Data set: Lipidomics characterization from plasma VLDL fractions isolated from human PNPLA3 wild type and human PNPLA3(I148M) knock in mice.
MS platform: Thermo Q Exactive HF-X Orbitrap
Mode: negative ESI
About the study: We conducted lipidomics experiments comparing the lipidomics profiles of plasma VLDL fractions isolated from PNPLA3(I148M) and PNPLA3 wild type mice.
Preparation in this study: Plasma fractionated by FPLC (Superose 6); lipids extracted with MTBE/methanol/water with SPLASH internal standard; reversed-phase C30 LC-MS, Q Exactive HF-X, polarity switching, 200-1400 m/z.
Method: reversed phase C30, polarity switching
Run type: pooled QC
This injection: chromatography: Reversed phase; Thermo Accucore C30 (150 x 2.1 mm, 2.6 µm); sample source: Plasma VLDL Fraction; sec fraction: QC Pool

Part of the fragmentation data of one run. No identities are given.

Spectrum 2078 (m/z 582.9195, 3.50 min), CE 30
99.880 61, 100.933 95, 148.098 59, 223.027 100, 224.111 69, 240.900 66, 249.174 70

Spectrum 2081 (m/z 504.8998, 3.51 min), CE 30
78.956 91, 97.026 79, 103.023 85, 104.870 88, 174.041 76, 251.850 98, 272.252 88, 281.749 100, 444.189 94, 457.924 93

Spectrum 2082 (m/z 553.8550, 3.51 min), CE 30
50.997 31, 61.987 100, 67.088 31, 124.917 32, 170.810 35, 239.905 36, 246.955 34, 337.351 35, 416.024 33, 479.341 35, 479.925 41

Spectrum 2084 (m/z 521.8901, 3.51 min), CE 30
61.987 100, 77.096 12, 83.937 11, 92.038 14, 116.140 12, 162.145 17, 363.892 15, 458.548 13

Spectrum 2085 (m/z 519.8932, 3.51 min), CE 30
61.987 100, 69.063 15, 145.142 14, 162.144 18, 167.966 15, 202.247 16, 214.899 15, 270.142 16

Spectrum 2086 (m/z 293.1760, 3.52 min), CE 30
88.886 15, 92.022 14, 212.975 30, 212.987 94, 213.933 14, 220.147 27, 221.154 80, 236.106 100, 238.833 15, 274.881 24, 293.179 51

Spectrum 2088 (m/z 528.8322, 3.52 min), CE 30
80.063 75, 82.897 74, 129.082 89, 140.133 84, 152.969 79, 382.974 84, 440.969 77, 465.218 100

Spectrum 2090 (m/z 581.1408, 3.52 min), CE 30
91.021 42, 99.098 15, 115.920 24, 158.974 21, 162.958 14, 165.041 27, 202.766 15, 223.028 100, 325.122 15, 359.155 16, 365.309 15

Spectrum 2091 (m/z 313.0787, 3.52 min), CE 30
74.990 5, 91.021 100, 149.173 2, 163.939 2, 284.347 2, 297.047 5

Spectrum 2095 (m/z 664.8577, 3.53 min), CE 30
61.961 25, 78.112 22, 100.932 42, 115.920 94, 127.835 22, 150.041 21, 158.974 48, 181.158 21, 212.032 100, 212.045 77

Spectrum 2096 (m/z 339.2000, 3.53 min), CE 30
83.927 3, 87.121 3, 166.205 4, 192.225 3, 193.805 3, 193.864 4, 212.020 4, 292.068 4, 339.200 100

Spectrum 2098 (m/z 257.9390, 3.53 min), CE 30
58.007 4, 73.012 4, 86.915 4, 95.132 4, 99.882 5, 128.009 8, 148.006 4, 210.231 65, 237.930 5, 257.939 100

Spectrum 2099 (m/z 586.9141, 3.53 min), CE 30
102.070 10, 113.117 12, 115.919 11, 119.098 9, 125.024 10, 210.805 27, 210.817 100, 425.814 11, 482.202 12, 526.456 13

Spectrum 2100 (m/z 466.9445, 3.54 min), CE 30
148.179 96, 278.323 93, 380.947 90, 412.381 87, 448.439 100

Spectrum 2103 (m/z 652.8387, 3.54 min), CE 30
57.054 21, 61.989 26, 94.875 19, 100.932 69, 115.919 100, 142.133 21, 158.975 75, 214.855 21, 396.818 22, 440.259 26, 617.732 25

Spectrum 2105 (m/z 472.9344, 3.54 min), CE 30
78.059 90, 304.879 95, 325.794 94, 355.085 100, 422.437 85

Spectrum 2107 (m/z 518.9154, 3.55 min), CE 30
53.893 6, 54.957 6, 63.093 7, 125.928 6, 210.183 17, 210.194 100, 294.339 6, 325.280 6, 368.964 6, 385.092 6, 388.780 7, 451.475 6

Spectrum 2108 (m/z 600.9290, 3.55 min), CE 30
54.030 67, 73.994 84, 140.113 96, 153.072 100, 156.918 89, 174.034 84, 178.930 81, 212.049 77, 247.912 92, 274.186 87

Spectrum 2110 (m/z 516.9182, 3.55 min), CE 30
87.048 6, 89.989 8, 131.118 8, 172.106 7, 181.149 7, 210.192 19, 210.200 100, 210.217 13, 234.216 7, 234.229 8, 462.998 8

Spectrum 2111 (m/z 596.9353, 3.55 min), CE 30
70.001 7, 79.970 5, 100.932 9, 113.870 5, 115.920 12, 210.157 100, 238.822 6, 524.554 6, 528.345 6

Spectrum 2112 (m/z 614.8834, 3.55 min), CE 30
81.098 78, 106.982 93, 273.972 76, 281.102 100

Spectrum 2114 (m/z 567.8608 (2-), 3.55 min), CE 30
94.953 7, 106.283 6, 107.287 6, 120.654 6, 141.971 6, 148.983 7, 160.609 6, 192.810 9, 214.457 14, 214.469 28, 253.151 7, 259.779 8, 283.264 100, 302.585 7, 302.602 13, 318.711 8, 508.342 14, 618.831 8

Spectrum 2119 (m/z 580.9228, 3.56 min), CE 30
54.992 9, 91.021 66, 115.920 12, 165.040 13, 209.811 10, 223.028 100, 247.877 10, 324.971 11

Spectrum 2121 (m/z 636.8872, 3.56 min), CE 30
79.888 39, 100.932 49, 115.920 100, 158.975 72, 184.109 54, 247.963 96, 372.740 44, 387.121 50, 387.317 44, 394.050 51, 445.003 49, 472.274 53, 500.236 51, 505.085 50

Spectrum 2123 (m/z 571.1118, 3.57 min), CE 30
61.987 100, 95.957 75, 167.110 79, 271.288 83, 283.107 70, 387.087 74, 398.458 83, 540.847 72

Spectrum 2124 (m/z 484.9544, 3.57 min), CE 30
59.008 86, 98.862 81, 147.909 100, 162.090 91, 272.816 79, 302.297 79, 329.066 84, 364.054 87, 395.249 81, 423.236 95

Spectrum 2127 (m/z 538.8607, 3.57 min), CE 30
62.958 74, 89.915 69, 96.044 79, 96.090 78, 145.810 70, 164.156 100, 190.965 74, 316.043 72, 406.875 81, 467.119 92, 534.747 79

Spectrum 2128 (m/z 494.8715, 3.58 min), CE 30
58.978 9, 206.811 8, 210.112 27, 210.121 100, 210.134 50, 270.322 9, 286.928 9, 370.263 9, 416.788 9, 472.827 10

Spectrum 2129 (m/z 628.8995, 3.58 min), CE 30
62.015 93, 100.933 91, 115.920 100, 116.130 77, 143.170 89, 276.833 94, 362.992 95, 417.280 84, 450.200 77, 554.049 90, 571.489 87

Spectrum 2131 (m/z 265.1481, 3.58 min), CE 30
83.062 5, 85.897 5, 96.959 15, 210.873 9, 210.883 70, 259.300 5, 265.148 100
